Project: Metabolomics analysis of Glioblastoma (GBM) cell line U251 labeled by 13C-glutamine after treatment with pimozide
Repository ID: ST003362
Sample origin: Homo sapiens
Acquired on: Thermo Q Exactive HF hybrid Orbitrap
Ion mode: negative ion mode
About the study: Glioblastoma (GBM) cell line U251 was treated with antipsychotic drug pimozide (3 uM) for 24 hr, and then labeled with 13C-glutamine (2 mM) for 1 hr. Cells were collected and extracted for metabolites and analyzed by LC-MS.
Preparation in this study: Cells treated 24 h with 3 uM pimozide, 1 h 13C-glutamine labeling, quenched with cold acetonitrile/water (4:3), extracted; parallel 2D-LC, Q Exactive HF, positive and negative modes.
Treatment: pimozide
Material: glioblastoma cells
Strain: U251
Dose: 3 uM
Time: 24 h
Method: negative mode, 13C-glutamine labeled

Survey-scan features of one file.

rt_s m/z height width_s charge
83 236.023 2.9e6 4 1
83 96.960 2.6e6 22 -
83 402.994 1.8e6 4 1
83 505.988 1.3e8 3 1
83 245.043 2.3e6 3 1
83 543.941 2.3e6 4 1
84 527.969 3.6e7 4 1
84 308.098 1.0e7 4 1
84 538.960 4.4e6 4 1
84 425.080 3.5e6 2 1
84 528.471 2.5e6 3 -
84 430.097 2.4e6 2 1
84 290.087 1.7e6 3 1
84 184.986 1.7e6 3 -
84 133.014 4.1e6 3 1
84 326.064 2.9e6 3 1
84 549.951 3.8e6 5 1
85 347.075 3.7e6 2 1
85 585.929 2.9e6 6 1
85 166.018 7.1e6 2 1
85 269.054 3.5e6 2 1
86 87.009 8.4e6 5 -
87 190.018 4.3e6 4 -
87 112.040 4.1e6 4 1
87 261.072 1.9e6 2 1
88 160.842 2.8e7 4 -
88 162.839 2.6e7 4 1
88 195.811 7.9e6 4 -
88 197.808 9.8e6 4 -
88 199.805 4.7e6 4 1
88 177.040 2.1e6 4 -
89 119.035 4.4e6 2 1
89 162.023 3.9e6 2 -
90 179.049 3.3e6 2 -
90 132.030 2.3e6 2 -
90 136.044 1.9e6 2 -
90 175.036 3.6e6 2 1
91 521.982 1.5e7 4 -
91 543.964 5.6e6 4 1
91 192.034 2.6e6 2 1
91 522.985 2.0e6 4 -
92 133.014 1.5e8 4 1
92 137.028 1.4e8 4 1
92 136.024 4.9e7 4 -
92 119.017 8.2e6 4 -
92 115.004 7.7e6 4 1
92 190.973 3.9e6 3 -
92 194.986 3.7e6 3 -
92 293.031 3.1e6 2 1
92 118.014 2.8e6 4 -
92 289.017 1.8e6 2 1
94 322.044 1.3e7 2 1
94 380.003 1.8e6 2 1
94 195.033 5.9e6 2 -
94 196.036 3.1e6 2 1
94 191.020 8.7e6 2 1
94 194.030 1.9e6 2 -
95 426.021 7.0e7 2 1
95 483.980 6.7e6 2 1
95 448.003 4.4e6 2 1
96 144.030 3.9e6 2 1
96 103.004 3.6e6 2 1
97 160.842 8.0e6 2 1
97 195.811 2.9e6 3 -
97 164.836 2.4e6 2 1
97 161.009 2.2e6 2 1
97 117.019 4.1e6 2 1
97 197.808 3.6e6 3 1
97 217.083 2.6e6 2 1
98 204.004 5.5e6 1 1
98 116.035 3.6e6 2 1
98 146.046 1.0e8 2 1
98 293.098 2.6e6 1 1
98 214.033 2.6e6 2 -
98 98.025 2.0e6 2 1
99 112.986 2.1e7 15 1
99 307.123 1.8e6 1 1
99 247.976 1.8e6 1 1
99 146.983 2.0e6 24 -
100 157.012 2.8e6 2 -
100 150.031 3.6e7 1 -
100 112.040 1.8e7 1 1
100 190.018 1.5e7 1 -
100 145.014 1.5e7 1 1
100 346.055 9.4e6 1 1
100 192.033 9.2e6 1 1
100 116.072 8.4e6 1 1
100 105.038 7.0e6 1 -
100 323.028 5.9e6 1 1
100 275.088 5.2e6 1 1
100 173.009 4.2e6 1 -
100 231.098 2.5e6 1 1
100 613.140 2.2e6 1 1
100 362.050 2.0e6 1 -
100 155.010 1.9e6 1 1
100 604.068 1.7e6 1 1
100 89.024 2.8e8 1 1
100 174.041 2.4e8 1 1
100 442.016 1.5e7 1 1
100 231.062 7.9e6 1 1
100 662.101 7.5e6 1 1
100 130.051 7.1e6 1 1
100 261.072 5.4e6 1 1
100 206.067 5.3e6 1 1
100 259.004 4.8e6 1 1
100 178.054 4.7e6 1 -
100 233.030 3.3e6 1 1
100 201.038 3.3e6 1 -
100 101.024 3.3e6 1 1
100 175.025 2.8e6 1 1
100 148.024 2.7e6 1 -
100 187.072 2.5e6 1 1
100 742.068 2.2e6 1 1
100 177.040 2.1e6 1 -
100 540.053 1.9e6 1 1
100 177.051 1.9e6 1 -
100 618.177 2.3e6 3 1
101 148.044 5.6e6 2 -
102 309.087 2.9e6 3 -
102 306.076 1.2e8 3 1
102 311.093 8.4e7 4 1
102 328.058 1.2e7 4 1
102 333.075 8.5e6 4 1
102 310.090 2.8e6 3 -
103 217.083 3.4e6 5 -
104 152.047 6.4e6 3 -
104 147.030 2.2e7 3 1
104 129.019 3.2e6 3 1
106 92.928 6.4e6 19 -
106 94.925 4.5e6 18 -
106 102.957 4.3e6 34 -
106 197.808 6.3e6 5 -
106 195.811 5.1e6 5 -
106 199.805 2.9e6 5 1
111 191.020 4.9e7 5 1
111 194.030 1.0e7 5 -
111 111.009 2.0e6 5 -
112 195.033 3.1e7 5 -
112 196.036 1.4e7 5 1
119 160.842 1.4e7 28 -
120 162.839 1.3e7 29 1
121 199.805 3.1e6 27 -
121 197.808 6.8e6 27 -
121 195.811 5.5e6 26 -
132 221.082 4.4e6 1 1
135 242.176 3.6e6 2 1
141 133.052 1.0e7 7 -
141 128.035 2.8e6 8 1
152 306.076 2.5e7 16 1
152 311.093 1.7e7 16 1
156 115.004 4.0e6 4 1
156 119.017 3.6e6 4 -
160 191.020 1.7e7 19 1
160 195.033 1.1e7 20 -
160 196.036 5.0e6 18 1
160 194.030 3.7e6 20 -
167 133.052 4.7e6 30 -
178 188.056 3.8e6 6 1
180 208.028 3.0e6 4 1
198 257.819 2.1e6 35 -
200 255.822 2.1e6 35 -
200 205.839 2.8e6 25 -
200 207.836 2.7e6 26 -
204 201.802 1.8e6 33 -
206 195.811 1.6e7 33 -
206 199.805 8.7e6 33 -
206 197.808 1.9e7 33 -
210 117.019 2.3e6 17 1
210 121.033 2.1e6 16 -
212 130.087 2.7e6 6 1
216 180.067 8.7e6 7 1
216 208.028 2.1e6 13 1
219 188.056 7.2e6 16 1
222 342.044 2.1e6 9 1
222 320.062 3.4e7 7 1
222 302.051 8.0e6 7 1
231 168.067 2.4e6 21 -
240 105.960 3.0e6 2 1
241 113.003 9.4e6 2 1
241 112.006 2.3e6 2 -
242 248.973 4.5e6 2 1
245 180.067 1.4e7 18 1
249 265.147 2.2e6 2 1
249 182.009 2.1e6 2 1
250 130.087 8.0e6 29 1
250 162.982 2.6e6 1 1
250 135.971 1.3e7 2 1
251 209.085 3.2e6 1 1
255 128.018 1.8e6 2 -
255 321.065 2.2e6 26 -
256 144.992 1.9e6 2 1
256 112.986 2.1e7 3 1
256 68.996 3.2e6 2 1
256 182.989 2.2e6 3 -
257 320.062 1.7e7 26 -
257 302.051 4.1e6 26 1
265 134.895 3.7e6 14 -
266 115.921 2.8e6 13 -
267 116.928 4.1e6 30 -
268 144.923 3.7e6 12 -
268 190.054 3.7e6 3 1
269 182.988 3.0e6 5 1
269 197.808 5.2e6 12 -
269 195.811 4.3e6 12 -
269 199.805 2.4e6 12 1
270 100.933 5.9e6 12 -
271 85.004 8.6e6 188 -
275 129.056 3.0e6 10 1
276 157.012 1.9e6 5 1
276 89.024 1.2e8 4 1
276 243.968 2.1e7 5 1
279 99.926 9.4e6 9 -
279 616.161 2.0e6 19 1
281 115.921 2.4e6 4 1
282 144.923 3.2e6 4 -
284 149.994 2.4e6 1 1
284 130.051 2.4e6 2 1
284 162.023 5.1e6 1 1
284 113.003 2.8e6 1 -
284 159.066 2.1e6 1 1
284 248.973 6.9e6 1 1
284 145.051 3.0e6 1 1
284 115.040 2.5e6 2 1
284 162.982 1.7e6 1 -
285 131.035 5.1e6 1 1
286 135.971 2.3e6 1 1
287 112.986 3.6e7 1 1
287 68.996 6.1e6 1 1
287 332.096 8.4e6 1 1
288 165.019 1.4e7 1 1
288 121.029 3.5e6 1 1
288 437.213 3.7e7 1 1
289 218.103 2.0e8 2 1
289 318.028 5.4e6 2 1
289 254.080 5.2e6 2 1
289 286.090 2.2e6 2 1
289 281.099 9.5e6 2 1
289 197.808 4.3e6 6 1
289 195.811 3.4e6 6 -
289 134.895 2.8e6 23 -
291 100.933 4.6e6 17 -
291 115.004 2.2e6 1 1
291 100.961 2.1e6 2 -
292 61.988 5.4e6 6 -
292 144.923 3.1e6 17 -
292 115.921 2.3e6 16 -
294 117.019 1.0e7 2 1
294 121.033 8.7e6 2 -
295 75.009 2.4e6 3 -
295 99.926 3.0e6 15 -
297 153.981 2.2e6 2 1
300 161.045 9.9e6 3 1
302 133.052 1.7e7 4 -
302 128.035 4.6e6 4 -
304 255.822 4.0e6 15 -
304 257.819 3.8e6 15 -
305 146.046 1.9e6 3 1
307 353.048 2.3e6 2 1
308 243.899 9.0e6 2 -
308 161.913 2.0e6 3 -
308 61.988 6.2e7 3 -
308 245.894 3.3e6 2 -
308 146.966 3.2e6 3 -
308 241.899 2.3e6 2 -
308 103.004 2.1e6 2 1
309 87.009 3.8e6 4 -
317 302.066 2.6e6 3 1
317 312.095 4.2e6 2 1
318 279.038 5.1e6 3 1
318 243.062 2.1e6 3 1
325 173.009 4.6e6 4 1
325 177.023 3.2e6 4 -
334 231.931 2.5e6 13 1
334 134.047 1.8e6 3 1
338 299.771 1.9e6 2 -
339 80.917 3.5e6 3 -
339 78.919 3.4e6 3 -
339 301.769 2.8e6 3 1
342 188.056 1.2e7 4 1
342 146.046 1.1e7 10 1
343 147.030 6.7e6 7 1
343 152.047 1.8e6 7 -
343 267.073 3.2e6 3 1
344 166.018 2.4e6 3 -
348 149.007 2.5e6 10 1
349 208.028 9.0e6 3 1
349 164.072 4.0e7 3 1
349 153.869 2.5e6 9 -
352 197.808 4.0e7 4 -
352 195.811 3.4e7 4 -
352 199.805 1.9e7 4 1
352 259.815 5.9e6 5 -
352 193.816 2.0e6 4 -
353 255.822 1.8e7 5 -
353 257.819 1.7e7 5 -
356 130.087 1.9e7 3 1
356 174.041 2.6e7 10 1
359 199.805 4.4e6 4 1
359 197.808 9.1e6 4 -
359 195.811 7.5e6 4 -
359 140.986 1.9e6 60 -
359 257.819 1.4e7 4 -
359 259.815 4.8e6 4 -
359 255.822 1.5e7 4 -
361 203.082 7.9e6 3 1
364 130.087 1.7e7 3 1
364 147.012 3.7e6 54 -
364 149.008 3.1e6 7 1
364 226.985 1.7e6 11 -
366 255.822 1.4e7 3 -
366 257.819 1.4e7 3 -
366 259.815 4.5e6 4 -
368 256.059 3.4e6 5 1
370 198.808 3.0e6 13 -
370 187.037 2.6e6 5 1
370 201.802 1.3e7 17 -
370 197.808 1.3e8 16 -
370 148.044 7.3e6 3 -
370 196.811 2.4e6 12 -
371 195.811 1.1e8 13 -
371 199.805 6.1e7 16 1
371 137.028 8.7e6 10 -
371 193.816 6.7e6 12 -
371 133.014 8.9e6 10 -
371 136.024 3.1e6 9 -
371 282.084 2.2e6 4 1
372 318.060 4.3e6 3 1
372 191.020 1.7e6 7 -
372 172.842 4.7e6 12 -
373 174.839 4.5e6 12 -
376 219.077 5.4e6 2 1
376 144.030 1.8e6 9 -
378 255.822 1.5e7 21 -
378 257.819 1.5e7 21 -
378 259.815 5.0e6 21 -
381 245.043 3.3e6 4 1
381 168.066 2.8e7 2 1
381 226.985 5.9e6 9 -
381 150.056 3.0e6 2 -
382 153.868 5.7e6 21 -
382 204.043 7.7e6 2 1
382 215.032 1.2e7 5 -
382 217.029 3.7e6 4 1
383 302.966 5.6e6 7 1
383 116.072 2.1e6 3 -
383 338.943 2.0e6 7 1
383 616.161 1.8e6 24 1
383 260.965 8.5e6 9 1
383 224.989 6.3e6 9 -
383 288.907 2.6e6 12 -
386 256.059 2.1e7 3 1
386 134.895 1.5e7 17 -
386 158.847 4.2e6 12 -
386 155.866 3.8e6 21 -
386 166.833 2.2e6 13 -
387 160.842 6.8e7 13 -
387 162.839 6.2e7 13 1
387 192.033 1.1e7 7 -
387 136.892 5.1e6 17 -
387 212.927 2.4e6 12 -
387 135.895 1.7e6 16 -
388 208.934 2.6e7 4 -
388 210.931 1.5e7 12 -
388 209.934 2.6e6 4 -
388 286.911 2.9e6 3 -
388 218.067 1.4e7 5 1
390 188.056 8.6e6 6 -
391 217.048 5.6e6 3 -
391 219.045 1.8e6 3 -
392 150.031 2.2e6 2 -
393 128.959 2.9e6 3 -
394 630.424 1.7e6 2 -
394 118.931 9.7e6 3 -
394 120.928 3.4e6 3 -
394 404.631 3.4e6 2 -
394 184.831 1.7e7 3 -
394 182.834 1.5e7 3 -
394 186.829 7.0e6 3 -
394 262.758 3.2e6 3 -
394 108.902 1.6e8 3 -
394 110.899 1.2e8 3 -
394 112.896 2.4e7 3 -
394 332.696 2.1e7 2 -
394 258.764 1.7e7 3 -
394 334.693 1.6e7 2 -
394 256.767 1.1e7 3 -
394 330.699 1.1e7 2 -
394 260.761 1.0e7 3 -
394 406.629 8.4e6 2 -
394 408.626 8.3e6 2 -
394 336.691 6.9e6 3 -
394 482.558 6.6e6 2 -
394 480.561 5.3e6 2 -
394 410.623 5.1e6 2 -
394 484.555 4.9e6 2 -
394 556.491 3.8e6 2 -
394 558.488 3.3e6 2 -
394 554.494 2.8e6 2 -
394 486.553 2.2e6 2 -
394 478.564 2.1e6 2 -
